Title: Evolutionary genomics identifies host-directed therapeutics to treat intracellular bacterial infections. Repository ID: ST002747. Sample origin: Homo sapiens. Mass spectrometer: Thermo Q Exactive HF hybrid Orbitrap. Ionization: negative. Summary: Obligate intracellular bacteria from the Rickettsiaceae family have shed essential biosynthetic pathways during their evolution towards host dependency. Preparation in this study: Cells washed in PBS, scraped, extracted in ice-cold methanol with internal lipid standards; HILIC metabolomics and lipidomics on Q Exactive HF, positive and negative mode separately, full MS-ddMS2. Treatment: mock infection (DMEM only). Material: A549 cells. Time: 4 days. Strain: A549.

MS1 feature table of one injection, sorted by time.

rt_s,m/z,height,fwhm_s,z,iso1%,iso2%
321,570.466,7.5e5,4,-,-,-
321,761.554,5.0e5,7,-,-,-
321,834.568,3.6e5,3,-,-,-
321,1520.090,3.1e5,7,-,-,-
321,233.154,2.7e5,10,-,-,-
321,864.520,2.4e5,3,-,-,-
321,795.376,2.1e5,3,-,-,-
322,534.489,1.1e6,4,1,36,-
322,868.600,6.0e5,6,-,-,-
322,808.389,4.2e5,4,-,-,-
322,653.537,4.1e5,16,-,-,-
322,691.503,3.5e5,4,-,-,-
322,1558.124,2.1e5,3,-,-,-
322,577.495,1.3e6,4,1,32,-
322,708.498,8.7e5,5,1,37,-
322,756.321,5.2e5,3,-,-,-
322,770.337,5.1e5,4,-,-,-
322,762.565,4.9e5,6,-,-,-
322,951.234,3.0e5,2,1,82,-
322,313.079,2.9e5,4,-,-,-
322,280.236,2.1e5,4,-,-,-
322,416.022,1.7e5,2,-,-,-
323,1560.123,7.4e5,5,1,123,55
323,798.567,6.4e5,4,-,-,-
323,796.389,4.7e5,4,1,41,-
323,784.552,4.4e5,4,-,-,-
323,1521.094,4.0e5,4,-,-,-
323,223.028,3.7e5,5,-,-,-
323,309.173,1.9e5,5,-,-,-
323,1446.054,4.9e5,4,1,99,43
323,239.059,3.6e5,2,-,-,-
323,723.517,3.0e5,7,-,-,-
323,835.572,2.6e5,4,-,-,-
324,1574.136,1.1e6,5,1,106,54
324,788.961,3.6e5,4,2,133,-
324,820.591,2.7e5,6,-,-,-
324,225.397,2.5e5,4,-,-,-
324,225.403,2.0e5,4,-,-,-
324,637.505,1.9e5,5,-,-,-
324,742.541,9.7e5,11,-,-,-
